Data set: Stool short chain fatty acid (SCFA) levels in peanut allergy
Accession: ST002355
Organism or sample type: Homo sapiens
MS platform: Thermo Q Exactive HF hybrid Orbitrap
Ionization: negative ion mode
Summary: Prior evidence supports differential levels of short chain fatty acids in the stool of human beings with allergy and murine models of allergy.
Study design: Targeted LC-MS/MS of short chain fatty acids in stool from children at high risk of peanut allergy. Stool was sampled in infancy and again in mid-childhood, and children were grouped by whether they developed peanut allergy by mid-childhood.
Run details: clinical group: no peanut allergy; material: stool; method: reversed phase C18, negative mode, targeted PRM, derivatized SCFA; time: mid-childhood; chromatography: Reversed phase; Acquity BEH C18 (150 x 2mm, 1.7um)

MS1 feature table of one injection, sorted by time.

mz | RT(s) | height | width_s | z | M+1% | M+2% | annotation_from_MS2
343.1667 | 414 | 3.4e4 | 4 | - | - | - |
212.0974 | 414 | 1.4e6 | 4 | - | - | - |
463.1921 | 414 | 1.7e5 | 4 | 1 | 22 | 34 |
178.9768 | 414 | 1.5e5 | 174 | - | - | - |
358.0263 | 414 | 1.2e5 | 4 | - | - | - |
228.0953 | 414 | 4.1e4 | 34 | - | - | - |
275.0933 | 414 | 3.7e4 | 5 | - | - | - |
250.0778 | 415 | 6.4e4 | 5 | - | - | - |
311.0714 | 415 | 4.9e4 | 5 | - | - | - |
303.1356 | 415 | 4.5e4 | 4 | - | - | - |
315.0291 | 415 | 4.3e4 | 4 | - | - | - |
255.9215 | 415 | 3.4e4 | 72 | - | - | - |
208.0187 | 415 | 2.9e4 | 2 | - | - | - |
241.0535 | 415 | 1.6e5 | 24 | - | - | - |
164.9464 | 416 | 1.3e5 | 2 | - | - | - |
422.1841 | 416 | 3.2e4 | 3 | - | - | - |
213.1567 | 416 | 7.4e4 | 1 | - | - | - |
254.0778 | 416 | 5.1e4 | 3 | - | - | - |
329.1425 | 416 | 6.0e4 | 19 | - | - | - |
458.1606 | 416 | 3.3e4 | 4 | - | - | - |
208.0721 | 417 | 8.0e6 | 4 | 1 | 10 | 1 |
244.0490 | 417 | 8.2e5 | 4 | 1 | 10 | 35 |
209.0694 | 417 | 8.9e4 | 4 | - | - | - |
190.9275 | 417 | 1.1e5 | 1 | - | - | - |
247.0495 | 417 | 3.2e4 | 3 | - | - | - |
271.0682 | 417 | 3.0e5 | 4 | 1 | 9 | - |
276.0597 | 417 | 4.9e4 | 3 | - | - | - |
304.9631 | 418 | 3.6e4 | 4 | - | - | - |
232.9142 | 418 | 1.5e5 | 77 | - | - | - |
297.0798 | 418 | 4.5e4 | 17 | - | - | - |
197.0751 | 418 | 9.0e4 | 64 | - | - | - |
295.0795 | 419 | 3.9e4 | 34 | - | - | - |
227.0919 | 421 | 3.4e5 | 35 | - | - | - |
207.8360 | 424 | 6.4e4 | 58 | - | - | - |
215.8678 | 424 | 6.0e4 | 59 | - | - | - |
319.0793 | 426 | 3.5e4 | 3 | - | - | - |
205.8389 | 431 | 6.2e4 | 59 | - | - | - |
343.1217 | 435 | 5.5e4 | 27 | - | - | - |
266.0779 | 439 | 5.7e4 | 4 | 1 | 13 | - |
329.1425 | 439 | 1.1e5 | 14 | 1 | 18 | - |
260.0438 | 440 | 6.6e5 | 3 | 1 | 9 | - |
306.0493 | 440 | 3.7e5 | 3 | 1 | 11 | - |
296.0204 | 440 | 7.6e4 | 3 | 1 | 11 | 36 |
323.0394 | 440 | 4.8e4 | 3 | - | - | - |
359.1397 | 443 | 6.6e4 | 4 | 1 | 16 | - |
332.1207 | 443 | 3.8e4 | 4 | - | - | - |
296.1439 | 443 | 2.2e5 | 4 | 1 | 15 | - |
299.0955 | 444 | 4.8e4 | 25 | - | - | - |
272.0345 | 445 | 3.8e5 | 3 | 1 | 10 | 5 |
210.0513 | 448 | 5.7e4 | 3 | - | - | - |
227.0344 | 448 | 6.7e4 | 3 | 1 | 13 | - |
313.1075 | 449 | 3.7e4 | 3 | 1 | 17 | - |
321.1915 | 449 | 5.0e4 | 18 | - | - | - |
286.0830 | 451 | 3.9e4 | 3 | - | - | - |
163.8963 | 452 | 3.7e4 | 58 | - | - | - |
445.1222 | 453 | 3.5e4 | 2 | 1 | 20 | - |
220.0721 | 464 | 8.3e4 | 4 | 1 | 11 | - |
265.9254 | 468 | 1.8e5 | 3 | 1 | 7 | 14 |
192.9280 | 468 | 1.0e5 | 136 | - | - | - |
302.1817 | 469 | 4.2e4 | 3 | - | - | - |
252.0986 | 470 | 3.5e4 | 3 | - | - | - |
341.1424 | 470 | 3.8e4 | 17 | - | - | - |
280.0936 | 472 | 8.3e4 | 3 | 1 | 13 | - |
223.0945 | 472 | 3.3e4 | 9 | - | - | - |
327.1269 | 472 | 7.0e4 | 10 | - | - | - |
250.1021 | 472 | 4.0e4 | 3 | 1 | 13 | - |
201.1124 | 474 | 1.8e5 | 11 | - | - | - |
173.9954 | 476 | 1.6e5 | 4 | 1 | 8 | 35 |
206.0063 | 476 | 5.6e4 | 3 | - | - | - |
184.0241 | 476 | 3.6e4 | 3 | - | - | - |
277.0463 | 476 | 8.1e5 | 3 | 1 | 14 | 1 |
266.9474 | 477 | 3.3e4 | 4 | - | - | - |
343.1581 | 481 | 1.2e5 | 25 | - | - | - |
228.1250 | 481 | 5.8e4 | 3 | - | - | - |
225.1659 | 482 | 4.9e5 | 1 | 1 | 10 | - |
313.1113 | 482 | 9.5e4 | 4 | - | - | - |
315.1387 | 482 | 5.5e4 | 4 | - | - | - |
294.0978 | 482 | 4.7e4 | 4 | - | - | - |
323.9952 | 483 | 7.7e4 | 13 | - | - | - |
323.0745 | 483 | 6.5e4 | 4 | - | - | - |
451.2214 | 483 | 5.1e5 | 3 | 1 | 23 | - |
327.0320 | 483 | 7.7e4 | 4 | - | - | - |
360.0007 | 483 | 6.6e4 | 4 | - | - | - |
181.9755 | 483 | 5.0e4 | 181 | - | - | - |
427.9878 | 483 | 4.8e4 | 4 | - | - | - |
351.9688 | 483 | 3.7e4 | 5 | - | - | - |
225.1065 | 484 | 8.6e7 | 4 | 1 | 11 | - |
261.0835 | 484 | 8.9e6 | 4 | 1 | 12 | 32 |
288.1025 | 484 | 1.6e6 | 5 | 1 | 12 | - |
226.1040 | 484 | 8.2e5 | 4 | 1 | 10 | 8 |
271.1124 | 484 | 4.7e5 | 4 | 1 | 13 | - |
487.1980 | 484 | 3.2e5 | 4 | 1 | 21 | 32 |
438.0166 | 484 | 2.0e5 | 4 | 1 | 14 | - |
262.0811 | 484 | 8.8e4 | 4 | - | - | - |
355.1699 | 484 | 6.0e4 | 4 | - | - | - |
349.9716 | 484 | 5.8e4 | 4 | - | - | - |
317.0031 | 484 | 5.3e4 | 4 | - | - | - |
215.0090 | 484 | 3.1e4 | 4 | - | - | - |
293.0944 | 484 | 4.1e5 | 4 | - | - | - |
224.1006 | 484 | 3.8e5 | 4 | - | - | - |
198.9355 | 484 | 2.7e5 | 3 | - | - | - |
323.0837 | 484 | 1.8e5 | 4 | 1 | 11 | - |
370.0292 | 484 | 1.7e5 | 4 | 1 | 10 | - |
339.0996 | 484 | 1.3e5 | 5 | - | - | - |
343.0426 | 484 | 4.6e4 | 4 | - | - | - |
329.0275 | 484 | 3.7e4 | 4 | - | - | - |
264.0776 | 484 | 3.4e4 | 3 | - | - | - |
289.0997 | 484 | 3.3e4 | 4 | - | - | - |
305.0331 | 484 | 2.9e4 | 5 | - | - | - |
170.9432 | 484 | 1.6e5 | 72 | - | - | - |
184.9150 | 484 | 9.0e4 | 71 | - | - | - |
260.0772 | 484 | 3.2e4 | 4 | - | - | - |
222.0880 | 485 | 2.3e6 | 3 | 1 | 10 | 1 | C10H12N3O3-
258.0647 | 485 | 2.2e5 | 3 | 1 | 12 | 33 |
436.8767 | 485 | 3.0e4 | 225 | - | - | - |
311.0956 | 486 | 8.8e4 | 7 | - | - | - |
285.0838 | 486 | 5.7e4 | 3 | - | - | - |
205.8389 | 487 | 4.5e4 | 3 | - | - | - |
207.8361 | 487 | 4.3e4 | 3 | - | - | - |
229.1316 | 488 | 1.8e5 | 3 | 1 | 13 | - |
254.0601 | 489 | 1.8e5 | 3 | 1 | 12 | - |
190.9276 | 489 | 8.4e4 | 66 | - | - | - |
440.8886 | 489 | 3.6e4 | 28 | - | - | - |
290.0369 | 489 | 3.4e4 | 4 | - | - | - |
323.0837 | 489 | 1.8e5 | 4 | - | - | - |
206.9720 | 489 | 1.4e5 | 137 | - | - | - |
339.0996 | 489 | 1.3e5 | 5 | - | - | - |
315.1387 | 489 | 5.4e4 | 4 | - | - | - |
439.0198 | 489 | 3.1e4 | 4 | - | - | - |
427.9878 | 489 | 3.0e4 | 4 | - | - | - |
361.0820 | 489 | 3.0e4 | 4 | - | - | - |
370.0292 | 490 | 1.6e5 | 4 | - | - | - |
321.9974 | 490 | 9.7e4 | 14 | - | - | - |
262.0811 | 490 | 8.7e4 | 4 | - | - | - |
360.0006 | 490 | 6.0e4 | 4 | - | - | - |
351.9688 | 490 | 4.3e4 | 5 | - | - | - |
226.1041 | 490 | 7.4e5 | 4 | 1 | 10 | 7 |
271.1125 | 490 | 4.9e5 | 4 | 1 | 13 | - |
487.1981 | 490 | 3.0e5 | 4 | 1 | 20 | 33 |
323.0746 | 490 | 6.8e4 | 4 | - | - | - |
349.9716 | 490 | 5.7e4 | 5 | - | - | - |
343.0426 | 490 | 5.2e4 | 4 | - | - | - |
225.1065 | 490 | 7.2e7 | 4 | 1 | 10 | 1 |
261.0836 | 490 | 7.8e6 | 4 | 1 | 11 | 31 |
288.1026 | 490 | 1.6e6 | 5 | 1 | 11 | 1 |
451.2215 | 490 | 4.7e5 | 3 | 1 | 22 | - |
293.0944 | 490 | 3.9e5 | 4 | 1 | 10 | - |
438.0167 | 490 | 1.9e5 | 5 | - | - | - |
224.1006 | 490 | 1.8e5 | 2 | - | - | - |
355.1699 | 490 | 4.5e4 | 4 | - | - | - |
317.0031 | 490 | 3.8e4 | 3 | - | - | - |
264.0777 | 490 | 3.4e4 | 4 | - | - | - |
158.9774 | 491 | 2.4e5 | 4 | - | - | - |
327.0321 | 491 | 6.1e4 | 5 | - | - | - |
152.0454 | 491 | 4.0e4 | 4 | - | - | - |
329.0275 | 491 | 3.5e4 | 4 | - | - | - |
448.2026 | 491 | 6.8e4 | 3 | - | - | - |
484.1793 | 491 | 5.0e4 | 4 | - | - | - |
260.0772 | 491 | 3.0e4 | 4 | - | - | - |
182.1004 | 491 | 2.9e4 | 3 | - | - | - |
403.1004 | 492 | 1.1e6 | 3 | 1 | 16 | 3 |
471.0876 | 492 | 7.2e4 | 3 | - | - | - |
222.0880 | 492 | 7.9e6 | 4 | 1 | 11 | 1 | C10H12N3O3-
223.0851 | 492 | 8.1e4 | 4 | - | - | - |
268.0935 | 492 | 5.3e4 | 4 | - | - | - |
290.0756 | 492 | 4.1e4 | 4 | - | - | - |
439.0771 | 492 | 3.7e4 | 3 | - | - | - |
258.0647 | 492 | 7.2e5 | 4 | 1 | 12 | 37 | C10H13ClN3O3-
197.0751 | 492 | 7.6e4 | 57 | - | - | - |
198.9356 | 493 | 2.5e5 | 81 | - | - | - |
336.0810 | 493 | 3.0e4 | 2 | - | - | - |
285.0837 | 493 | 2.3e5 | 4 | 1 | 11 | - |
224.0921 | 493 | 4.8e4 | 4 | - | - | - |
458.1427 | 493 | 8.6e4 | 2 | 1 | 26 | - |
163.8963 | 497 | 3.6e4 | 59 | - | - | - |
315.1600 | 497 | 3.5e4 | 3 | 1 | 23 | - |
255.0693 | 498 | 3.5e5 | 10 | 1 | 14 | - |
325.0939 | 498 | 8.3e4 | 3 | 1 | 18 | - |
228.1599 | 498 | 4.1e4 | 4 | 1 | 12 | - |
313.1113 | 498 | 5.2e4 | 5 | 1 | 18 | - |
323.0567 | 498 | 4.4e4 | 9 | - | - | - |
207.8360 | 500 | 5.3e4 | 60 | - | - | - |
357.1375 | 502 | 1.3e5 | 22 | - | - | - |
379.1931 | 503 | 3.4e4 | 2 | - | - | - |
316.1973 | 503 | 1.2e5 | 3 | 1 | 17 | - |
411.1456 | 506 | 3.7e4 | 5 | - | - | - |
343.1581 | 507 | 2.8e5 | 5 | 1 | 19 | 6 |
315.1599 | 507 | 5.1e4 | 2 | 1 | 18 | - |
306.0729 | 508 | 7.1e4 | 3 | 1 | 17 | - |
450.1668 | 508 | 6.2e4 | 3 | 1 | 26 | - |
205.8389 | 509 | 5.4e4 | 59 | - | - | - |
217.8649 | 512 | 3.4e4 | 63 | - | - | - |
215.8678 | 515 | 4.9e4 | 61 | - | - | - |
222.0515 | 518 | 7.8e4 | 3 | 1 | 12 | - |
456.1271 | 518 | 3.3e4 | 3 | 1 | 21 | - |
387.1057 | 519 | 1.6e5 | 3 | 1 | 18 | - |
310.1598 | 519 | 1.1e5 | 3 | 1 | 16 | - |
257.1028 | 519 | 5.1e4 | 17 | - | - | - |
379.2335 | 519 | 1.0e5 | 15 | - | - | - |
211.0969 | 520 | 3.1e5 | 16 | 1 | 13 | - |
279.0847 | 521 | 6.9e4 | 16 | - | - | - |
329.1426 | 521 | 5.3e4 | 7 | 1 | 21 | - |
341.1424 | 522 | 8.7e4 | 13 | 1 | 19 | - |
357.1739 | 525 | 1.4e5 | 8 | 1 | 22 | - |
165.9780 | 529 | 5.2e4 | 3 | - | - | - |
263.8773 | 529 | 5.1e4 | 3 | - | - | - |
327.1269 | 529 | 9.9e4 | 6 | 1 | 18 | 6 |
192.9280 | 530 | 1.2e5 | 66 | - | - | - |
357.1376 | 531 | 1.3e5 | 7 | - | - | - |
401.1212 | 536 | 2.8e5 | 3 | 1 | 18 | 2 |
357.1739 | 536 | 1.4e5 | 7 | - | - | - |
464.1167 | 536 | 5.5e4 | 3 | 1 | 18 | - |
437.0978 | 536 | 4.6e4 | 3 | 1 | 20 | 39 |
313.1113 | 537 | 3.0e4 | 5 | - | - | - |
215.1282 | 538 | 2.6e5 | 4 | 1 | 13 | - |
213.0146 | 538 | 9.8e4 | 26 | - | - | - |
237.1103 | 538 | 5.3e4 | 4 | - | - | - |
266.1144 | 538 | 9.4e4 | 3 | 1 | 16 | - |
341.1424 | 541 | 2.2e5 | 5 | 1 | 18 | 6 |
311.0957 | 542 | 4.3e4 | 6 | 1 | 20 | - |
355.1582 | 543 | 4.6e4 | 26 | 1 | 22 | - |
357.1739 | 545 | 1.4e5 | 5 | 1 | 24 | - |
401.1212 | 545 | 5.3e4 | 3 | 1 | 20 | - |
245.1601 | 546 | 4.4e5 | 3 | 1 | 13 | - |
308.1561 | 546 | 4.5e4 | 3 | 1 | 15 | - |
281.1369 | 546 | 3.7e4 | 3 | 1 | 13 | 29 |
244.1539 | 547 | 5.5e4 | 3 | - | - | - |
171.9797 | 547 | 8.8e4 | 3 | 1 | 6 | 31 |
325.1113 | 548 | 7.5e4 | 4 | 1 | 18 | - |
311.1320 | 549 | 1.6e5 | 7 | 1 | 16 | - |
299.0994 | 550 | 1.5e5 | 3 | 1 | 14 | - |
236.1036 | 551 | 2.3e6 | 4 | 1 | 12 | 1 |
272.0806 | 551 | 1.8e5 | 4 | 1 | 14 | 35 |
183.0038 | 551 | 1.3e5 | 4 | - | - | - |
245.2242 | 552 | 4.7e4 | 4 | - | - | - |
313.1652 | 553 | 1.4e5 | 5 | 1 | 18 | - |
372.0220 | 553 | 3.1e4 | 5 | - | - | - |
213.0146 | 554 | 4.9e4 | 4 | - | - | - |
307.0504 | 554 | 3.4e4 | 3 | - | - | - |
343.1370 | 554 | 2.1e5 | 4 | - | - | - |
342.0508 | 554 | 7.8e4 | 7 | - | - | - |
343.1275 | 554 | 6.2e4 | 4 | - | - | - |
380.0540 | 554 | 5.5e4 | 4 | - | - | - |
375.2232 | 554 | 3.8e4 | 4 | - | - | - |
337.0567 | 554 | 3.2e4 | 5 | - | - | - |
245.1599 | 555 | 8.1e7 | 4 | 1 | 12 | - |
281.1368 | 555 | 8.6e6 | 4 | 1 | 11 | 32 |
308.1559 | 555 | 2.0e6 | 5 | 1 | 12 | 2 |
491.3280 | 555 | 9.0e5 | 3 | 1 | 27 | 6 |
291.1657 | 555 | 8.8e5 | 4 | 1 | 13 | - |
246.1577 | 555 | 8.1e5 | 4 | 1 | 8 | 9 |
490.3218 | 555 | 2.1e5 | 3 | - | - | - |
242.1761 | 555 | 2.0e5 | 3 | 1 | 11 | - |
390.0828 | 555 | 1.6e5 | 4 | 1 | 19 | - |
363.0962 | 555 | 1.1e5 | 4 | - | - | - |
347.0852 | 555 | 7.1e4 | 5 | - | - | - |
282.1341 | 555 | 6.8e4 | 4 | - | - | - |
335.1919 | 555 | 4.9e4 | 4 | - | - | - |
227.0920 | 555 | 4.6e4 | 21 | - | - | - |
342.1306 | 555 | 3.1e4 | 3 | - | - | - |
362.9406 | 555 | 3.0e4 | 6 | - | - | - |
244.1540 | 555 | 9.8e6 | 4 | - | - | - |
280.1306 | 555 | 1.0e6 | 4 | - | - | - |
313.1477 | 555 | 6.4e5 | 5 | 1 | 13 | - |
282.1277 | 555 | 3.2e5 | 4 | - | - | - |
458.0702 | 555 | 2.0e5 | 5 | 1 | 18 | - |
206.9720 | 555 | 1.2e5 | 20 | - | - | - |
312.1414 | 555 | 8.3e4 | 3 | - | - | - |
370.0249 | 555 | 6.4e4 | 5 | - | - | - |
381.1351 | 555 | 5.6e4 | 6 | - | - | - |
344.0485 | 555 | 5.5e4 | 7 | - | - | - |
297.1128 | 555 | 4.7e4 | 4 | - | - | - |
457.0640 | 555 | 3.3e4 | 4 | - | - | - |
489.3154 | 555 | 3.3e4 | 3 | - | - | - |
341.1602 | 555 | 3.0e4 | 9 | - | - | - |
349.0808 | 555 | 2.9e4 | 5 | - | - | - |
243.1478 | 555 | 1.4e6 | 4 | - | - | - |
307.1496 | 555 | 2.6e5 | 5 | - | - | - |
359.1532 | 555 | 1.1e5 | 6 | 1 | 23 | - |
325.0863 | 555 | 3.0e4 | 4 | - | - | - |
290.1595 | 556 | 1.1e5 | 4 | - | - | - |
306.1433 | 556 | 4.5e4 | 4 | - | - | - |
279.1243 | 556 | 1.5e5 | 4 | - | - | - |
242.1416 | 556 | 2.0e5 | 4 | - | - | - |
385.0899 | 557 | 3.7e4 | 2 | - | - | - |
170.9432 | 557 | 1.3e5 | 14 | - | - | - |
246.8860 | 558 | 3.6e4 | 77 | - | - | - |
236.1035 | 559 | 2.5e6 | 4 | 1 | 12 | 1 |
272.0805 | 559 | 2.0e5 | 4 | 1 | 15 | 32 |
315.1235 | 559 | 4.4e4 | 3 | 1 | 22 | - |
299.0993 | 559 | 1.5e5 | 3 | 1 | 13 | - |
225.1490 | 559 | 1.6e5 | 8 | 1 | 16 | - |
163.8963 | 560 | 3.3e4 | 13 | - | - | - |
409.0899 | 561 | 5.9e4 | 3 | 1 | 25 | - |
357.1738 | 564 | 3.5e5 | 4 | 1 | 20 | 5 |
394.0748 | 564 | 3.0e5 | 3 | 1 | 16 | 2 |
367.0559 | 564 | 1.9e5 | 3 | 1 | 15 | 35 |
399.0666 | 564 | 8.4e4 | 3 | 1 | 16 | - |
425.1614 | 564 | 4.2e4 | 4 | 1 | 25 | - |
445.0723 | 564 | 4.0e4 | 3 | - | - | - |
331.0793 | 564 | 1.2e6 | 3 | 1 | 14 | 1 |
377.0848 | 564 | 9.9e4 | 3 | 1 | 15 | - |
205.8389 | 564 | 4.4e4 | 12 | - | - | - |
192.9280 | 565 | 1.2e5 | 20 | - | - | - |
207.8360 | 565 | 4.6e4 | 12 | - | - | - |
371.1530 | 566 | 1.7e5 | 12 | 1 | 21 | - |
427.1004 | 567 | 5.1e5 | 3 | 1 | 19 | 2 |
490.0962 | 567 | 4.2e4 | 3 | - | - | - |
495.0881 | 567 | 3.5e4 | 3 | - | - | - |
463.0773 | 567 | 3.4e4 | 3 | 1 | 17 | 31 |
459.1269 | 567 | 3.1e4 | 4 | - | - | - |
355.1216 | 568 | 3.8e4 | 15 | - | - | - |
357.1738 | 569 | 3.4e5 | 4 | 1 | 22 | - |
355.1581 | 569 | 1.0e5 | 6 | 1 | 21 | - |
172.9403 | 569 | 5.6e4 | 78 | - | - | - |
365.9843 | 569 | 3.3e4 | 5 | - | - | - |
269.0851 | 570 | 7.3e5 | 5 | 1 | 14 | 4 |
337.0725 | 570 | 9.9e4 | 4 | - | - | - |
297.1280 | 570 | 9.4e4 | 3 | 1 | 24 | - |
276.0964 | 570 | 9.2e4 | 4 | - | - | - |
374.0162 | 570 | 5.5e4 | 4 | - | - | - |
425.1613 | 570 | 4.5e4 | 3 | 1 | 23 | - |
353.1030 | 570 | 3.2e4 | 4 | - | - | - |
307.1100 | 570 | 4.7e5 | 4 | 1 | 13 | - |
452.0324 | 570 | 2.0e5 | 5 | 1 | 19 | - |
337.0995 | 570 | 1.8e5 | 4 | 1 | 13 | - |
384.0451 | 570 | 1.6e5 | 4 | - | - | - |
357.0584 | 570 | 9.4e4 | 4 | - | - | - |
337.0903 | 570 | 8.4e4 | 4 | - | - | - |
341.0476 | 570 | 7.8e4 | 5 | - | - | - |
338.0111 | 570 | 7.3e4 | 6 | - | - | - |
329.1543 | 570 | 5.4e4 | 4 | - | - | - |
375.0975 | 570 | 3.4e4 | 4 | - | - | - |
239.1223 | 571 | 8.3e7 | 4 | 1 | 12 | - |
275.0993 | 571 | 8.9e6 | 4 | 1 | 12 | 32 |
302.1181 | 571 | 2.1e6 | 5 | 1 | 13 | 1 |
479.2526 | 571 | 9.3e5 | 3 | 1 | 20 | 4 |
285.1280 | 571 | 8.3e5 | 4 | 1 | 15 | - |
240.1197 | 571 | 8.1e5 | 4 | 1 | 10 | 7 |
237.1071 | 571 | 2.0e5 | 2 | - | - | - |
363.9876 | 571 | 7.1e4 | 4 | - | - | - |
369.1855 | 571 | 4.5e4 | 4 | - | - | - |
343.0432 | 571 | 4.2e4 | 4 | - | - | - |
303.1156 | 571 | 3.3e4 | 5 | - | - | - |
337.0212 | 571 | 3.0e4 | 4 | - | - | - |
353.1154 | 571 | 1.3e5 | 5 | 1 | 15 | - |
196.1163 | 571 | 3.6e4 | 3 | - | - | - |
409.0352 | 571 | 2.9e4 | 4 | - | - | - |
336.0132 | 571 | 9.8e4 | 6 | - | - | - |
238.1165 | 572 | 4.3e5 | 4 | - | - | - |
170.9431 | 572 | 1.2e5 | 1 | - | - | - |
476.2338 | 572 | 5.3e4 | 3 | - | - | - |
274.0931 | 572 | 4.9e4 | 4 | - | - | - |
331.0190 | 572 | 4.4e4 | 4 | - | - | - |
223.1274 | 572 | 3.4e4 | 3 | - | - | - |
339.0475 | 572 | 3.2e4 | 3 | - | - | - |
321.0467 | 572 | 3.0e4 | 5 | - | - | - |
236.1038 | 572 | 2.9e6 | 4 | 1 | 12 | - |
299.1318 | 572 | 3.6e4 | 4 | - | - | - |
237.1008 | 572 | 3.2e4 | 3 | - | - | - |
272.0805 | 572 | 3.1e5 | 4 | 1 | 11 | 27 |
299.0993 | 573 | 8.9e4 | 3 | - | - | - |
329.2330 | 573 | 3.5e4 | 3 | - | - | - |
311.1320 | 573 | 2.4e5 | 7 | - | - | - |
379.1194 | 573 | 3.4e4 | 7 | - | - | - |
299.1595 | 573 | 4.5e4 | 12 | - | - | - |
170.9432 | 574 | 1.2e5 | 51 | - | - | - |
312.1354 | 574 | 5.5e4 | 5 | - | - | - |
256.0723 | 574 | 6.1e4 | 3 | - | - | - |
341.1424 | 576 | 8.0e4 | 9 | 1 | 18 | 7 |
284.0167 | 576 | 7.5e4 | 4 | 1 | 10 | - |
241.1440 | 576 | 1.1e5 | 9 | 1 | 15 | - |
250.9264 | 577 | 5.2e4 | 5 | - | - | - |
336.1564 | 577 | 2.9e4 | 2 | - | - | - |
252.9234 | 578 | 3.6e4 | 5 | - | - | - |
299.1595 | 579 | 4.0e4 | 6 | - | - | - |
437.2752 | 579 | 6.9e4 | 13 | - | - | - |
239.1281 | 580 | 3.5e4 | 6 | - | - | - |
309.0991 | 581 | 3.8e4 | 3 | - | - | - |
436.3065 | 584 | 6.0e4 | 2 | 1 | 30 | - |
390.3012 | 584 | 4.3e4 | 2 | 1 | 28 | - |
465.1290 | 584 | 3.0e4 | 3 | 1 | 22 | 40 |
429.1524 | 584 | 1.0e5 | 3 | 1 | 20 | - |
343.1581 | 584 | 1.3e5 | 4 | - | - | - |
192.0406 | 585 | 1.8e5 | 3 | 1 | 9 | - |
222.0514 | 587 | 3.7e4 | 3 | - | - | - |
299.1595 | 588 | 4.8e4 | 10 | - | - | - |
206.9720 | 589 | 8.4e4 | 15 | - | - | - |
171.9797 | 589 | 2.2e5 | 3 | 1 | 6 | 32 |
297.2431 | 589 | 3.0e4 | 2 | - | - | - |
327.1632 | 592 | 4.1e5 | 15 | 1 | 19 | 6 |
338.0757 | 592 | 6.3e4 | 3 | 1 | 23 | - |
270.0882 | 592 | 2.8e6 | 3 | 1 | 15 | 1 |
306.0648 | 592 | 2.4e5 | 3 | 1 | 18 | 35 |
395.1506 | 592 | 4.7e4 | 14 | 1 | 25 | - |
333.0838 | 592 | 3.0e5 | 4 | 1 | 15 | - |
371.1530 | 593 | 1.9e5 | 8 | 1 | 18 | - |
299.1596 | 594 | 4.4e4 | 3 | - | - | - |
341.1426 | 596 | 6.6e4 | 5 | 1 | 22 | - |
206.9720 | 596 | 8.8e4 | 46 | - | - | - |
